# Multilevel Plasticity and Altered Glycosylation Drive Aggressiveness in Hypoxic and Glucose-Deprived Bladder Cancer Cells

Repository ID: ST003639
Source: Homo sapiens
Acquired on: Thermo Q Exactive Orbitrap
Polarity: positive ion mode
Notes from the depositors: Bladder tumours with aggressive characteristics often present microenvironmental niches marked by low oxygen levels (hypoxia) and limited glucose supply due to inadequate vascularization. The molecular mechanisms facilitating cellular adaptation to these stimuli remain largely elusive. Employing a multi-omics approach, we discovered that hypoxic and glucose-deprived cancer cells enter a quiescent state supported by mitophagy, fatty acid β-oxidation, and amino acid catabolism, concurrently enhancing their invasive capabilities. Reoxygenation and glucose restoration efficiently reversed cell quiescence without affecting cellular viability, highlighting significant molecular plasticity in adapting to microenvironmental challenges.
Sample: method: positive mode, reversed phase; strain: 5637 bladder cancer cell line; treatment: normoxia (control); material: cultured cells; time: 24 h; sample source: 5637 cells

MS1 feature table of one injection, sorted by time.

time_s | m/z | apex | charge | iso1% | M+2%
493 | 483.441 | 4.6e4 | - | - | -
493 | 125.949 | 4.1e4 | - | - | -
494 | 151.097 | 3.5e5 | - | - | -
494 | 267.156 | 2.1e5 | - | - | -
494 | 115.039 | 1.9e5 | - | - | -
494 | 171.102 | 1.7e5 | - | - | -
494 | 107.071 | 1.5e5 | - | - | -
494 | 386.255 | 1.3e5 | - | - | -
494 | 335.279 | 1.3e5 | - | - | -
494 | 241.216 | 8.6e4 | - | - | -
494 | 391.754 | 7.6e4 | - | - | -
494 | 168.010 | 4.3e4 | - | - | -
494 | 103.095 | 4.0e4 | - | - | -
496 | 355.224 | 3.4e5 | - | - | -
496 | 352.305 | 3.1e5 | - | - | -
496 | 269.208 | 2.3e5 | - | - | -
496 | 264.253 | 1.5e5 | - | - | -
496 | 313.235 | 1.5e5 | - | - | -
496 | 89.060 | 8.2e4 | - | - | -
496 | 413.266 | 7.1e4 | - | - | -
496 | 285.183 | 5.9e4 | - | - | -
496 | 149.117 | 5.4e4 | - | - | -
496 | 204.000 | 5.3e4 | - | - | -
497 | 103.039 | 9.8e4 | - | - | -
497 | 371.766 | 8.1e4 | - | - | -
497 | 392.784 | 6.3e4 | - | - | -
497 | 407.258 | 6.1e4 | - | - | -
497 | 383.789 | 5.4e4 | - | - | -
497 | 295.968 | 4.9e4 | - | - | -
497 | 154.123 | 4.3e4 | - | - | -
498 | 480.345 | 2.6e5 | 1 | 35 | -
498 | 392.279 | 4.8e4 | - | - | -
498 | 179.143 | 4.2e4 | - | - | -
498 | 83.086 | 4.1e4 | - | - | -
500 | 206.190 | 1.3e5 | - | - | -
500 | 519.438 | 4.6e4 | - | - | -
501 | 392.762 | 6.2e4 | - | - | -
501 | 414.227 | 6.2e4 | - | - | -
501 | 223.988 | 3.7e4 | - | - | -
502 | 385.754 | 2.4e5 | - | - | -
502 | 136.005 | 9.2e4 | - | - | -
502 | 306.243 | 5.8e4 | - | - | -
502 | 214.126 | 4.0e4 | - | - | -
504 | 152.947 | 4.3e4 | - | - | -
504 | 205.159 | 3.7e4 | - | - | -
505 | 365.136 | 2.4e5 | 1 | 27 | -
505 | 349.162 | 5.8e4 | - | - | -
505 | 498.459 | 5.8e4 | - | - | -
505 | 130.043 | 4.4e4 | - | - | -
505 | 285.131 | 4.4e4 | - | - | -
506 | 343.154 | 2.4e5 | 1 | 22 | -
506 | 105.034 | 8.6e4 | - | - | -
506 | 356.279 | 6.2e4 | - | - | -
508 | 421.232 | 2.4e5 | - | - | -
508 | 169.046 | 2.0e5 | - | - | -
508 | 219.607 | 1.9e5 | - | - | -
508 | 464.313 | 1.7e5 | - | - | -
508 | 199.093 | 1.4e5 | - | - | -
508 | 312.253 | 1.3e5 | - | - | -
508 | 277.180 | 1.3e5 | - | - | -
508 | 398.762 | 1.1e5 | - | - | -
508 | 136.031 | 1.0e5 | - | - | -
508 | 317.208 | 9.5e4 | - | - | -
508 | 360.180 | 9.3e4 | - | - | -
508 | 381.110 | 5.9e4 | - | - | -
508 | 170.154 | 5.3e4 | - | - | -
508 | 178.159 | 4.9e4 | - | - | -
508 | 174.067 | 4.6e4 | - | - | -
508 | 611.183 | 3.9e4 | - | - | -
509 | 286.237 | 1.1e5 | - | - | -
509 | 114.059 | 4.5e4 | - | - | -
509 | 186.185 | 4.2e4 | - | - | -
512 | 177.102 | 5.1e4 | - | - | -
512 | 139.081 | 4.3e4 | - | - | -
512 | 79.019 | 3.7e4 | - | - | -
513 | 508.376 | 6.8e4 | - | - | -
513 | 407.257 | 6.6e4 | - | - | -
513 | 261.242 | 6.3e4 | - | - | -
513 | 206.100 | 5.6e4 | - | - | -
513 | 235.206 | 4.5e4 | - | - | -
513 | 143.011 | 4.4e4 | - | - | -
514 | 136.038 | 1.1e5 | - | - | -
514 | 573.505 | 5.1e4 | - | - | -
514 | 447.347 | 5.1e4 | - | - | -
514 | 172.133 | 4.1e4 | - | - | -
516 | 239.070 | 2.3e5 | - | - | -
516 | 397.096 | 1.9e5 | - | - | -
516 | 132.081 | 1.9e5 | - | - | -
516 | 302.070 | 1.4e5 | - | - | -
516 | 344.185 | 7.2e4 | - | - | -
516 | 121.051 | 6.7e4 | - | - | -
516 | 175.081 | 4.2e4 | - | - | -
516 | 114.096 | 3.7e4 | - | - | -
517 | 143.107 | 3.4e5 | - | - | -
517 | 259.190 | 2.2e5 | - | - | -
517 | 412.248 | 1.6e5 | - | - | -
517 | 347.242 | 7.0e4 | - | - | -
517 | 506.360 | 6.9e4 | - | - | -
517 | 281.172 | 6.2e4 | - | - | -
517 | 538.162 | 5.4e4 | - | - | -
518 | 369.225 | 1.3e5 | - | - | -
518 | 834.598 | 4.4e4 | - | - | -
518 | 200.201 | 4.4e4 | - | - | -
520 | 537.166 | 8.1e4 | - | - | -
520 | 392.288 | 6.6e4 | - | - | -
520 | 176.135 | 5.5e4 | - | - | -
520 | 194.080 | 5.0e4 | - | - | -
521 | 173.079 | 3.0e5 | - | - | -
521 | 251.200 | 1.2e5 | - | - | -
522 | 135.044 | 1.6e5 | - | - | -
522 | 291.230 | 1.0e5 | - | - | -
522 | 154.123 | 4.9e4 | - | - | -
522 | 792.587 | 4.3e4 | - | - | -
524 | 478.441 | 5.8e4 | - | - | -
524 | 206.099 | 5.6e4 | - | - | -
525 | 147.540 | 2.9e5 | - | - | -
525 | 324.217 | 2.7e5 | - | - | -
525 | 149.037 | 2.1e5 | - | - | -
525 | 103.956 | 5.9e4 | - | - | -
525 | 162.099 | 4.9e4 | - | - | -
526 | 209.088 | 3.2e5 | 2 | 36 | -
526 | 155.529 | 3.0e5 | - | - | -
526 | 246.007 | 2.9e5 | - | - | -
526 | 342.167 | 2.3e5 | - | - | -
526 | 280.146 | 2.0e5 | - | - | -
526 | 388.160 | 1.4e5 | - | - | -
526 | 271.056 | 1.4e5 | - | - | -
526 | 287.034 | 1.4e5 | - | - | -
526 | 163.016 | 1.3e5 | - | - | -
526 | 164.063 | 1.2e5 | - | - | -
526 | 284.166 | 1.1e5 | - | - | -
526 | 209.081 | 9.0e4 | - | - | -
526 | 260.983 | 8.9e4 | - | - | -
526 | 167.143 | 7.3e4 | - | - | -
526 | 230.030 | 7.2e4 | - | - | -
526 | 490.440 | 5.7e4 | - | - | -
526 | 416.229 | 5.7e4 | - | - | -
527 | 378.087 | 3.5e5 | - | - | -
527 | 305.620 | 3.0e5 | - | - | -
527 | 134.060 | 2.9e5 | - | - | -
527 | 347.134 | 2.8e5 | 1 | 29 | -
527 | 658.252 | 2.3e5 | - | - | -
527 | 744.552 | 1.8e5 | 1 | 60 | -
527 | 310.656 | 1.7e5 | - | - | -
527 | 172.052 | 1.6e5 | - | - | -
527 | 625.284 | 1.6e5 | - | - | -
527 | 419.113 | 1.4e5 | - | - | -
527 | 326.133 | 1.4e5 | - | - | -
527 | 307.138 | 1.4e5 | - | - | -
527 | 144.021 | 1.3e5 | - | - | -
527 | 706.591 | 1.3e5 | - | - | -
527 | 718.536 | 1.2e5 | - | - | -
527 | 179.540 | 1.1e5 | - | - | -
527 | 327.118 | 1.0e5 | - | - | -
527 | 493.069 | 1.0e5 | - | - | -
527 | 286.092 | 8.6e4 | - | - | -
527 | 188.958 | 6.7e4 | - | - | -
529 | 482.324 | 3.3e5 | - | - | -
529 | 192.094 | 2.5e5 | - | - | -
529 | 207.571 | 1.9e5 | - | - | -
529 | 421.128 | 1.4e5 | - | - | -
529 | 431.098 | 1.2e5 | - | - | -
529 | 750.540 | 8.2e4 | - | - | -
529 | 190.957 | 6.9e4 | - | - | -
529 | 574.533 | 6.2e4 | - | - | -
529 | 128.144 | 6.0e4 | - | - | -
530 | 273.185 | 3.1e5 | - | - | -
530 | 326.193 | 3.0e5 | - | - | -
530 | 127.076 | 1.1e5 | - | - | -
530 | 524.830 | 9.4e4 | - | - | -
530 | 301.281 | 8.7e4 | - | - | -
530 | 485.491 | 4.7e4 | - | - | -
531 | 325.220 | 6.1e4 | - | - | -
533 | 165.091 | 7.8e4 | - | - | -
533 | 336.128 | 7.6e4 | - | - | -
533 | 182.985 | 5.9e4 | - | - | -
533 | 193.159 | 5.5e4 | - | - | -
533 | 156.984 | 5.3e4 | - | - | -
533 | 114.124 | 4.5e4 | - | - | -
534 | 184.003 | 2.4e5 | - | - | -
534 | 391.778 | 7.2e4 | - | - | -
535 | 524.371 | 2.1e5 | - | - | -
535 | 255.944 | 1.2e5 | - | - | -
535 | 371.264 | 9.0e4 | - | - | -
535 | 412.777 | 7.9e4 | - | - | -
535 | 279.231 | 7.6e4 | - | - | -
535 | 398.761 | 6.9e4 | - | - | -
535 | 198.978 | 6.6e4 | - | - | -
535 | 128.019 | 6.4e4 | - | - | -
535 | 91.028 | 6.4e4 | - | - | -
535 | 225.029 | 6.1e4 | - | - | -
535 | 195.102 | 5.6e4 | - | - | -
537 | 109.011 | 4.9e4 | - | - | -
537 | 137.998 | 4.2e4 | - | - | -
538 | 307.226 | 2.5e5 | - | - | -
538 | 324.253 | 2.3e5 | - | - | -
538 | 227.200 | 4.7e4 | - | - | -
539 | 90.092 | 7.1e4 | - | - | -
539 | 327.250 | 6.7e4 | - | - | -
539 | 237.185 | 5.1e4 | - | - | -
539 | 186.185 | 4.4e4 | - | - | -
541 | 283.224 | 2.8e5 | - | - | -
541 | 278.269 | 2.2e5 | - | - | -
541 | 107.071 | 1.4e5 | - | - | -
541 | 142.976 | 7.7e4 | - | - | -
541 | 366.321 | 7.2e4 | - | - | -
541 | 168.025 | 5.6e4 | - | - | -
542 | 99.532 | 1.2e5 | - | - | -
542 | 265.216 | 4.7e4 | - | - | -
543 | 172.133 | 2.7e5 | - | - | -
543 | 170.118 | 2.5e5 | - | - | -
543 | 273.206 | 2.1e5 | - | - | -
543 | 153.091 | 1.7e5 | - | - | -
543 | 352.246 | 1.5e5 | - | - | -
543 | 225.109 | 4.5e4 | - | - | -
545 | 228.232 | 2.6e5 | - | - | -
545 | 336.310 | 1.2e5 | - | - | -
545 | 319.284 | 7.1e4 | - | - | -
545 | 380.337 | 6.7e4 | - | - | -
545 | 275.258 | 5.6e4 | - | - | -
545 | 281.153 | 4.6e4 | - | - | -
546 | 424.363 | 5.4e4 | - | - | -
547 | 378.266 | 1.5e5 | - | - | -
547 | 136.005 | 6.4e4 | - | - | -
549 | 436.355 | 1.7e5 | 1 | 34 | -
549 | 226.159 | 4.6e4 | - | - | -
550 | 514.483 | 8.9e4 | - | - | -
550 | 268.082 | 8.1e4 | - | - | -
550 | 498.460 | 8.1e4 | - | - | -
550 | 546.400 | 5.2e4 | - | - | -
551 | 136.016 | 1.3e5 | - | - | -
551 | 137.096 | 7.8e4 | - | - | -
551 | 354.285 | 4.0e4 | - | - | -
553 | 299.258 | 1.7e5 | - | - | -
553 | 326.269 | 1.6e5 | - | - | -
553 | 370.295 | 1.1e5 | - | - | -
553 | 331.224 | 8.3e4 | - | - | -
553 | 414.321 | 8.2e4 | - | - | -
553 | 458.347 | 7.1e4 | - | - | -
553 | 369.125 | 6.7e4 | - | - | -
553 | 136.005 | 6.4e4 | - | - | -
554 | 188.128 | 1.7e5 | - | - | -
554 | 352.246 | 1.0e5 | - | - | -
554 | 546.353 | 9.6e4 | - | - | -
554 | 190.122 | 4.4e4 | - | - | -
556 | 321.240 | 5.6e4 | - | - | -
556 | 149.132 | 5.2e4 | - | - | -
557 | 247.206 | 8.3e4 | - | - | -
557 | 138.091 | 7.7e4 | - | - | -
557 | 164.126 | 6.2e4 | - | - | -
557 | 90.075 | 5.1e4 | - | - | -
557 | 529.501 | 4.6e4 | - | - | -
557 | 165.113 | 4.5e4 | - | - | -
558 | 255.232 | 6.1e4 | - | - | -
558 | 471.475 | 3.9e4 | - | - | -
558 | 193.142 | 3.5e4 | - | - | -
560 | 291.231 | 1.1e5 | - | - | -
560 | 86.061 | 4.9e4 | - | - | -
560 | 750.540 | 4.6e4 | - | - | -
560 | 279.175 | 4.6e4 | - | - | -
560 | 139.075 | 4.4e4 | - | - | -
560 | 114.059 | 4.3e4 | - | - | -
560 | 114.096 | 3.5e4 | - | - | -
561 | 173.079 | 3.4e5 | - | - | -
561 | 537.166 | 9.1e4 | - | - | -
561 | 419.316 | 7.6e4 | - | - | -
561 | 185.115 | 5.2e4 | - | - | -
561 | 237.185 | 4.8e4 | - | - | -
562 | 322.274 | 1.1e5 | - | - | -
562 | 305.247 | 7.6e4 | - | - | -
562 | 331.002 | 5.1e4 | - | - | -
562 | 81.053 | 3.8e4 | - | - | -
564 | 174.092 | 9.7e4 | - | - | -
564 | 132.077 | 4.4e4 | - | - | -
564 | 553.554 | 4.1e4 | - | - | -
564 | 183.138 | 3.9e4 | - | - | -
565 | 211.133 | 4.9e4 | - | - | -
565 | 493.460 | 4.2e4 | - | - | -
566 | 124.076 | 5.1e4 | - | - | -
568 | 157.083 | 7.1e4 | - | - | -
568 | 702.536 | 5.2e4 | - | - | -
568 | 81.394 | 4.6e4 | - | - | -
568 | 755.537 | 4.0e4 | - | - | -
569 | 172.115 | 1.9e5 | - | - | -
569 | 383.070 | 1.3e5 | - | - | -
569 | 550.386 | 9.9e4 | - | - | -
569 | 424.097 | 9.0e4 | - | - | -
569 | 149.017 | 7.5e4 | - | - | -
569 | 488.311 | 4.7e4 | - | - | -
570 | 425.214 | 2.0e5 | - | - | -
570 | 644.493 | 8.6e4 | - | - | -
570 | 287.222 | 6.8e4 | - | - | -
570 | 717.560 | 4.5e4 | - | - | -
572 | 293.247 | 2.5e5 | - | - | -
573 | 600.467 | 1.4e5 | - | - | -
573 | 81.018 | 6.3e4 | - | - | -
573 | 315.229 | 4.7e4 | - | - | -
573 | 125.082 | 4.0e4 | - | - | -
574 | 336.326 | 2.1e5 | - | - | -
574 | 507.272 | 2.0e5 | - | - | -
574 | 171.138 | 1.8e5 | - | - | -
574 | 289.237 | 1.7e5 | - | - | -
574 | 556.441 | 1.5e5 | - | - | -
574 | 614.482 | 1.0e5 | - | - | -
574 | 724.526 | 7.8e4 | - | - | -
574 | 590.565 | 4.3e4 | - | - | -
576 | 228.232 | 3.2e5 | - | - | -
576 | 523.245 | 1.9e5 | - | - | -
576 | 263.237 | 7.9e4 | - | - | -
576 | 544.487 | 5.3e4 | - | - | -
576 | 588.549 | 4.9e4 | - | - | -
576 | 206.118 | 4.4e4 | - | - | -
577 | 512.415 | 2.1e5 | - | - | -
577 | 570.457 | 1.6e5 | - | - | -
577 | 136.005 | 6.1e4 | - | - | -
577 | 281.247 | 5.5e4 | - | - | -
577 | 525.522 | 4.5e4 | - | - | -
579 | 782.566 | 2.3e5 | - | - | -
579 | 526.431 | 2.0e5 | 1 | 30 | -
579 | 731.604 | 6.1e4 | - | - | -
579 | 193.159 | 5.3e4 | - | - | -
579 | 535.507 | 4.3e4 | - | - | -
580 | 424.363 | 3.5e5 | 1 | 23 | -
580 | 468.389 | 2.9e5 | 1 | 24 | -
580 | 199.169 | 2.5e5 | - | - | -
580 | 482.405 | 2.4e5 | 1 | 31 | -
580 | 111.117 | 1.9e5 | - | - | -
580 | 300.290 | 1.4e5 | - | - | -
580 | 287.222 | 1.1e5 | - | - | -
580 | 149.018 | 7.5e4 | - | - | -
580 | 377.326 | 6.9e4 | - | - | -
580 | 306.300 | 6.1e4 | - | - | -
580 | 211.169 | 5.5e4 | - | - | -
580 | 780.549 | 5.0e4 | - | - | -
580 | 206.100 | 4.1e4 | - | - | -
580 | 690.541 | 4.0e4 | - | - | -
581 | 319.284 | 3.3e5 | - | - | -
581 | 297.240 | 2.5e5 | - | - | -
581 | 707.540 | 2.2e5 | - | - | -
581 | 363.310 | 1.5e5 | - | - | -
581 | 720.551 | 9.2e4 | - | - | -
581 | 574.534 | 6.7e4 | - | - | -
583 | 834.598 | 1.3e5 | - | - | -
583 | 783.569 | 1.2e5 | - | - | -
583 | 184.073 | 9.9e4 | - | - | -
583 | 754.534 | 8.1e4 | - | - | -
583 | 161.107 | 7.6e4 | - | - | -
583 | 89.060 | 7.4e4 | - | - | -
583 | 523.507 | 5.7e4 | - | - | -
583 | 798.538 | 4.6e4 | - | - | -
583 | 736.574 | 4.1e4 | - | - | -
584 | 438.379 | 2.5e5 | 1 | 28 | -
584 | 350.326 | 1.8e5 | - | - | -
584 | 773.586 | 8.4e4 | - | - | -
585 | 394.353 | 2.2e5 | 1 | 26 | -
585 | 811.601 | 9.1e4 | - | - | -
585 | 540.550 | 9.0e4 | 1 | 49 | -
585 | 793.590 | 7.8e4 | - | - | -
585 | 725.556 | 6.3e4 | - | - | -
585 | 299.258 | 5.9e4 | - | - | -
585 | 311.256 | 4.4e4 | - | - | -
585 | 237.185 | 4.4e4 | - | - | -
587 | 808.582 | 2.2e5 | 1 | 49 | -
587 | 746.603 | 2.1e5 | - | - | -
587 | 289.273 | 1.2e5 | - | - | -
587 | 789.616 | 1.2e5 | - | - | -
587 | 716.557 | 9.1e4 | - | - | -
587 | 748.576 | 5.2e4 | - | - | -
587 | 117.091 | 4.8e4 | - | - | -
587 | 145.122 | 4.3e4 | - | - | -
587 | 537.523 | 4.2e4 | - | - | -
588 | 538.534 | 1.3e5 | - | - | -
588 | 352.306 | 8.5e4 | - | - | -
588 | 86.061 | 5.3e4 | - | - | -
588 | 172.133 | 5.0e4 | - | - | -
589 | 835.601 | 6.2e4 | - | - | -
589 | 750.541 | 4.4e4 | - | - | -
589 | 165.114 | 4.2e4 | - | - | -
589 | 471.475 | 4.0e4 | - | - | -
591 | 429.261 | 2.3e5 | - | - | -
591 | 552.550 | 1.1e5 | - | - | -
591 | 785.586 | 1.0e5 | - | - | -
591 | 562.534 | 1.0e5 | - | - | -
591 | 747.607 | 9.8e4 | - | - | -
591 | 576.549 | 8.1e4 | - | - | -
591 | 285.242 | 7.1e4 | - | - | -
591 | 129.128 | 6.5e4 | - | - | -
591 | 511.506 | 6.2e4 | - | - | -
591 | 521.491 | 5.6e4 | - | - | -
591 | 454.441 | 4.5e4 | - | - | -
591 | 572.518 | 3.7e4 | - | - | -
591 | 78.175 | 3.5e4 | - | - | -
592 | 363.172 | 2.9e5 | - | - | -
592 | 508.376 | 2.8e5 | 1 | 34 | -
593 | 352.321 | 2.6e5 | - | - | -
593 | 174.135 | 4.7e4 | - | - | -
595 | 550.534 | 1.2e5 | - | - | -
595 | 590.565 | 4.8e4 | - | - | -
596 | 768.587 | 2.0e5 | - | - | -
596 | 510.392 | 1.3e5 | 1 | 33 | -
